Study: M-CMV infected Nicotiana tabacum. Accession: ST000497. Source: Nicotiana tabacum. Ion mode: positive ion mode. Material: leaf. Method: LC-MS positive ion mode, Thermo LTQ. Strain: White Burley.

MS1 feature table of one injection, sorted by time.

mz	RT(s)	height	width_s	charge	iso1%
337.0	159	9.7e4	2	1	31
358.1	159	9.1e4	2	-	-
190.2	159	8.8e4	2	-	-
375.1	159	1.7e5	2	-	-
324.2	159	7.2e4	2	1	20
291.3	159	1.1e5	2	-	-
185.1	160	9.8e6	2	-	-
368.9	160	3.5e6	2	1	20
201.9	160	2.2e6	2	1	10
391.1	160	7.7e5	2	1	19
207.1	160	7.0e5	2	1	10
385.9	160	2.7e5	2	-	-
623.1	160	1.9e5	2	1	29
606.1	160	7.9e4	2	1	57
82.8	160	7.8e4	16	-	-
368.1	160	6.3e5	3	-	-
184.3	161	5.5e5	3	-	-
390.1	161	1.2e5	3	-	-
95.8	162	5.4e5	7	-	-
347.3	163	1.2e5	2	1	37
344.3	164	1.5e5	2	1	21
164.1	164	1.3e5	6	-	-
96.2	166	1.4e6	7	-	-
398.3	166	2.1e5	2	-	-
222.1	166	1.6e5	2	1	13
231.2	166	1.5e5	2	-	-
273.0	166	7.7e4	2	1	31
508.0	166	7.3e4	1	1	15
200.0	167	3.6e7	2	1	14
398.8	167	1.1e6	3	1	34
400.9	167	6.6e5	2	1	16
477.9	167	1.3e5	2	1	37
851.8	167	8.2e4	2	-	-
194.1	168	7.3e4	2	-	-
163.1	169	7.8e5	33	-	-
406.1	169	2.7e5	2	1	20
430.4	169	1.1e5	2	-	-
370.0	170	1.4e5	2	1	17
411.3	170	9.9e4	2	1	27
169.1	170	2.7e5	4	-	-
312.1	170	1.2e5	2	-	-
340.3	171	7.2e4	2	1	32
420.2	171	2.5e5	2	1	17
188.0	172	2.5e5	2	1	14
288.2	173	4.5e5	2	1	17
293.3	173	9.1e4	2	1	24
388.4	173	1.5e5	2	1	30
204.1	174	2.6e5	2	1	22
312.2	174	1.8e5	2	1	23
700.2	174	1.1e5	2	1	33
84.0	176	1.5e5	26	-	-
115.9	176	1.1e5	22	-	-
404.1	177	8.8e4	2	1	22
377.3	178	3.4e5	2	1	20
124.0	178	1.1e5	3	1	17
262.8	178	7.3e4	1	-	-
268.1	179	8.5e4	2	1	18
244.1	179	1.0e7	2	1	17
246.0	179	9.9e6	2	1	10
488.8	179	5.4e5	2	1	16
486.7	179	2.7e5	2	1	36
490.8	179	2.6e5	2	1	24
266.1	179	8.8e4	2	-	-
231.2	180	8.0e4	2	-	-
214.2	180	9.5e4	2	-	-
387.1	181	8.7e4	4	1	39
387.2	181	1.1e5	3	1	31
212.5	182	1.0e5	2	-	-
280.1	182	8.8e4	6	1	26
196.0	182	8.1e5	2	-	-
197.1	182	6.8e5	2	-	-
198.1	182	2.0e5	3	-	-
213.0	182	1.5e5	2	-	-
218.0	182	1.4e5	2	-	-
213.9	182	1.4e5	2	-	-
219.1	182	9.6e4	2	-	-
519.1	182	7.9e4	2	1	30
432.3	182	1.8e5	2	1	26
195.2	182	8.9e4	4	-	-
406.1	183	5.6e5	2	1	19
411.4	183	1.7e5	2	1	25
209.2	183	8.2e4	2	-	-
370.1	185	3.3e5	2	1	16
162.1	185	8.7e4	2	-	-
401.0	185	1.2e5	7	1	24
218.1	187	9.6e4	2	-	-
266.2	187	7.4e4	2	-	-
96.1	188	1.6e6	3	-	-
235.0	188	8.4e4	2	-	-
201.2	188	2.2e5	2	-	-
537.1	190	3.6e5	3	1	25
476.4	190	1.5e5	2	1	26
559.4	190	1.0e5	3	1	24
238.3	190	7.4e4	2	-	-
97.8	192	1.6e5	201	-	-
688.3	192	1.2e5	2	1	43
234.1	193	7.8e6	2	1	12
217.1	193	1.2e6	2	1	10
95.7	193	7.1e5	12	-	-
455.0	193	6.7e5	2	1	22
239.1	193	4.1e5	3	1	16
449.9	193	3.5e5	3	1	20
704.2	193	3.0e5	2	1	38
188.1	195	1.8e5	2	-	-
205.1	195	1.0e5	3	-	-
214.0	195	9.3e4	2	1	22
266.1	196	8.5e5	2	1	14
271.1	196	1.7e5	2	1	15
520.4	197	8.4e4	3	1	33
236.1	198	1.6e6	2	1	11
241.1	198	1.9e5	2	-	-
159.0	198	1.0e5	2	-	-
225.1	199	1.2e5	2	1	22
242.0	199	7.7e4	2	1	19
321.1	200	4.2e5	2	1	17
343.2	200	1.6e5	2	1	30
337.8	200	1.6e5	2	1	24
338.1	200	1.3e5	5	1	31
688.3	201	1.2e5	2	1	29
704.1	201	3.1e5	2	1	43
93.0	203	1.5e5	182	-	-
96.0	203	1.2e6	11	-	-
321.1	203	3.0e5	2	1	16
343.2	203	7.9e4	2	1	34
197.0	204	8.4e4	2	-	-
837.8	204	1.2e5	4	-	-
718.1	206	7.3e4	2	1	35
298.1	206	8.2e4	3	1	28
151.1	207	2.0e6	2	1	14
150.2	207	1.4e5	2	-	-
197.1	208	4.0e5	2	-	-
214.0	208	2.8e5	2	1	12
192.0	208	2.6e5	2	1	13
96.7	209	4.3e6	188	-	-
326.1	209	1.0e5	2	-	-
305.2	212	8.7e4	2	-	-
390.4	212	4.8e5	2	1	30
389.4	213	8.6e5	2	-	-
388.4	213	8.6e4	2	-	-
218.3	214	5.9e5	2	1	14
315.3	214	7.6e4	4	-	-
377.9	215	5.6e5	2	-	-
166.2	215	1.0e5	2	-	-
199.0	216	6.5e6	2	1	15
182.2	216	1.8e6	2	1	16
384.0	216	3.1e5	2	1	31
377.3	216	3.1e5	3	-	-
378.9	216	3.0e5	2	1	26
361.0	216	2.1e5	2	-	-
361.9	216	8.9e4	2	1	37
198.0	216	2.2e7	2	-	-
181.2	216	5.7e6	2	-	-
203.1	216	3.4e6	2	1	25
197.2	216	2.5e6	2	-	-
180.2	216	1.3e6	2	-	-
383.0	216	6.5e5	2	-	-
151.1	216	2.5e5	4	-	-
136.1	216	1.9e5	4	1	14
376.5	216	1.5e5	2	-	-
360.2	216	9.5e4	2	-	-
415.2	216	8.8e4	2	1	33
594.2	216	8.1e4	2	-	-
233.1	216	8.1e4	2	-	-
135.1	216	6.0e5	4	-	-
377.7	216	5.6e5	2	-	-
202.1	216	2.9e5	2	-	-
382.3	216	1.7e5	3	-	-
179.2	216	1.7e5	2	-	-
595.2	216	9.0e4	2	1	58
611.0	217	1.0e5	3	-	-
262.2	218	2.3e5	2	1	16
700.3	218	1.3e5	2	1	40
242.1	218	9.0e4	4	1	22
241.9	219	1.2e5	2	1	16
225.1	219	7.3e4	2	-	-
322.3	220	9.5e4	2	1	18
519.1	221	1.4e5	2	1	28
823.2	221	1.1e5	1	1	38
371.1	225	6.3e5	2	1	18
393.3	225	3.1e5	2	1	19
388.0	225	1.2e5	2	1	24
763.1	225	7.4e4	2	1	40
522.4	226	3.0e5	2	-	-
523.4	226	2.7e5	2	1	39
280.1	226	2.1e5	4	1	16
285.2	226	8.3e4	2	1	28
839.2	226	1.6e5	2	1	40
316.1	229	8.1e4	2	1	24
151.1	229	2.3e5	3	-	-
150.1	230	7.7e5	2	-	-
167.0	230	1.7e5	2	-	-
182.0	230	1.5e5	3	-	-
172.1	230	7.8e4	2	-	-
180.0	230	3.0e5	3	-	-
254.1	232	9.8e4	2	1	23
378.2	232	9.4e4	2	-	-
377.1	232	7.5e4	2	-	-
319.2	232	7.3e4	2	1	27
388.0	232	1.2e5	2	-	-
95.7	233	5.8e5	3	-	-
823.2	234	9.2e4	2	1	45
473.9	234	5.5e5	1	1	27
457.2	234	3.8e5	2	1	17
479.4	234	2.8e5	2	1	26
473.1	234	1.5e5	1	-	-
458.2	234	9.7e4	3	1	29
395.4	235	1.2e5	2	1	20
373.1	235	1.8e5	2	1	27
194.1	235	2.7e5	2	-	-
228.0	236	3.3e5	2	1	14
233.2	236	1.3e5	2	-	-
319.1	236	1.1e5	2	-	-
96.1	238	1.3e6	12	-	-
206.0	238	9.2e5	2	1	10
211.1	238	2.6e5	2	1	15
189.0	238	1.2e5	2	-	-
196.0	239	2.0e5	3	-	-
304.1	239	1.2e5	24	-	-
321.1	239	7.3e4	2	1	32
319.2	240	3.3e5	2	-	-
301.2	240	2.0e5	2	-	-
320.1	240	1.9e5	2	-	-
324.3	240	1.6e5	2	-	-
302.1	240	1.4e5	2	-	-
318.4	240	1.3e5	2	-	-
325.3	240	1.1e5	3	-	-
625.3	240	1.0e5	1	-	-
626.2	240	8.4e4	1	1	52
603.0	240	8.4e4	2	-	-
303.2	240	8.3e4	3	-	-
604.1	240	7.9e4	2	1	41
222.0	241	3.1e5	3	1	18
190.1	241	2.6e5	3	1	15
195.1	241	1.5e5	4	-	-
204.1	241	1.0e5	4	-	-
227.2	241	1.7e5	3	-	-
172.2	241	1.2e5	3	-	-
173.1	241	8.6e4	3	-	-
839.9	241	8.6e4	2	-	-
840.8	241	8.1e4	2	1	26
308.1	242	8.7e4	2	-	-
459.1	243	1.3e5	2	1	23
476.0	243	9.4e4	3	1	17
481.4	243	8.4e4	2	1	39
845.5	244	2.0e5	2	1	51
823.3	244	4.2e5	3	1	68
822.6	244	1.5e5	2	-	-
308.1	245	7.3e4	2	-	-
181.1	247	6.2e5	3	1	16
821.3	247	3.1e5	2	1	38
837.9	247	2.9e5	3	1	55
843.4	247	1.3e5	2	-	-
244.0	247	8.4e4	2	1	20
191.1	248	9.6e4	2	-	-
548.2	250	5.9e5	2	1	38
209.1	250	3.2e5	2	1	22
553.4	250	1.2e5	2	1	49
547.4	250	1.2e5	2	-	-
294.0	250	8.7e4	2	-	-
278.3	251	5.0e6	2	1	25
348.1	251	1.5e5	2	1	19
483.1	251	9.0e4	4	1	28
342.3	253	1.2e5	2	1	24
226.1	253	7.5e4	2	-	-
212.1	253	1.6e6	2	1	26
195.1	253	2.0e5	2	-	-
548.1	253	1.2e5	2	-	-
211.3	254	2.0e5	3	-	-
217.1	254	8.9e4	2	-	-
250.0	254	8.8e4	2	1	21
309.1	255	1.1e5	2	1	22
549.2	256	1.4e5	2	1	38
450.3	257	5.5e5	2	1	22
455.4	257	3.6e5	2	1	23
268.0	257	9.5e4	2	1	23
84.0	259	9.2e4	60	-	-
246.3	259	2.6e5	2	1	20
318.1	259	1.2e5	2	1	30
290.3	260	8.7e4	2	1	27
359.3	261	1.4e5	2	1	34
105.8	261	1.0e5	88	-	-
372.1	262	2.4e5	2	1	18
220.1	263	7.5e4	2	-	-
96.1	264	1.1e6	14	-	-
807.5	267	1.7e6	2	1	46
829.6	267	5.2e5	2	1	44
95.6	267	4.7e5	6	-	-
954.5	269	1.2e5	2	1	81
598.2	270	1.2e5	2	1	29
291.2	271	1.4e5	2	1	16
347.2	271	1.0e5	2	-	-
403.3	272	1.1e5	2	1	23
374.2	273	1.7e5	2	1	22
470.3	274	1.3e6	2	1	26
394.3	274	6.7e5	2	1	23
475.3	274	4.6e5	2	1	24
399.3	274	3.1e5	2	1	24
95.6	275	4.0e5	5	-	-
805.4	277	1.2e5	2	1	56
227.0	277	2.5e6	2	1	14
232.2	277	1.3e5	3	-	-
226.0	277	8.5e6	2	-	-
209.2	277	1.1e6	2	-	-
231.1	277	4.2e5	2	-	-
208.2	277	3.5e5	2	-	-
210.2	277	2.9e5	2	1	19
434.8	277	2.8e5	2	1	38
439.0	277	9.1e4	2	-	-
433.5	278	6.0e5	2	-	-
432.4	278	1.7e5	2	-	-
490.2	279	4.3e5	2	1	23
495.3	279	9.5e4	2	1	38
390.1	279	8.4e4	2	-	-
502.2	279	2.2e5	2	1	27
256.0	279	1.0e5	2	1	26
507.4	280	1.2e5	2	1	31
331.1	280	2.6e5	2	-	-
332.1	280	1.4e5	2	1	29
314.3	280	9.8e4	2	-	-
336.3	280	9.4e4	2	-	-
268.2	280	8.5e4	2	-	-
466.1	282	9.1e4	2	1	23
436.2	282	8.7e4	4	1	26
235.1	283	1.4e5	2	1	22
223.1	284	7.8e4	2	1	26
502.2	285	3.4e5	2	1	24
507.5	285	2.6e5	2	1	20
216.0	286	4.8e5	2	1	20
805.4	286	3.6e5	2	1	55
221.2	286	1.2e5	2	-	-
804.7	286	7.8e4	3	-	-
199.1	286	2.2e5	2	1	21
827.5	286	1.5e5	2	1	38
95.9	288	1.0e6	10	-	-
274.4	288	3.5e5	2	1	21
318.5	288	9.7e4	2	1	18
851.2	288	7.3e4	2	-	-
346.2	289	2.2e6	3	1	22
213.0	289	1.0e5	2	-	-
351.4	290	7.5e5	2	1	21
158.1	290	2.2e5	2	-	-
673.9	290	1.2e5	3	1	34
680.2	290	1.1e5	3	-	-
311.2	290	8.7e4	2	1	22
214.3	290	7.7e4	2	-	-
310.1	290	1.5e5	2	-	-
315.3	290	8.8e4	2	-	-
244.2	291	3.6e5	2	1	28
266.2	291	1.4e5	2	1	25
95.5	291	3.2e5	14	-	-
186.2	292	1.5e5	2	-	-
282.3	293	1.9e5	2	1	17
450.2	293	1.3e5	3	1	25
455.4	293	8.1e4	3	1	30
228.3	293	3.1e5	2	1	20
288.4	295	1.5e5	2	1	21
345.4	295	8.1e4	2	-	-
393.4	297	2.4e5	3	1	23
388.0	297	1.3e5	3	1	29
404.1	297	9.6e5	2	1	26
348.2	297	7.3e5	2	1	21
291.3	297	2.9e5	2	1	23
353.4	297	2.4e5	2	1	29
409.4	297	1.9e5	2	1	25
313.2	297	7.3e4	2	1	31
225.2	298	1.2e5	2	-	-
371.3	298	7.6e4	2	-	-
158.2	299	8.3e4	2	-	-
502.2	299	1.3e5	2	1	31
507.5	299	1.1e5	2	1	27
183.1	300	7.2e4	2	-	-
316.5	301	1.2e5	3	-	-
361.4	302	9.1e4	4	1	32
287.2	302	9.1e4	5	-	-
356.2	302	1.0e5	4	1	38
311.2	303	2.2e5	2	-	-
333.3	303	9.4e4	3	-	-
328.2	303	1.0e5	4	1	33
284.4	304	1.2e5	2	1	25
330.4	304	1.1e5	2	-	-
275.2	305	4.3e5	3	1	21
626.2	305	2.2e5	2	1	33
631.5	305	2.1e5	2	1	29
312.1	305	1.2e5	2	-	-
343.4	306	9.6e4	2	-	-
337.2	307	6.5e5	2	1	24
332.1	307	1.0e6	1	1	19
436.3	307	8.0e4	2	-	-
432.1	308	2.2e6	1	1	26
437.4	308	4.4e5	2	1	27
851.3	308	9.0e4	2	1	54
294.3	308	7.6e4	2	-	-
95.8	308	5.5e5	4	-	-
248.1	308	2.0e5	2	1	17
759.1	308	8.7e4	2	-	-
305.3	309	1.7e5	2	1	33
303.3	309	1.6e5	2	-	-
343.4	309	1.6e5	2	-	-
345.4	309	1.5e5	4	-	-
652.2	309	1.4e5	3	1	36
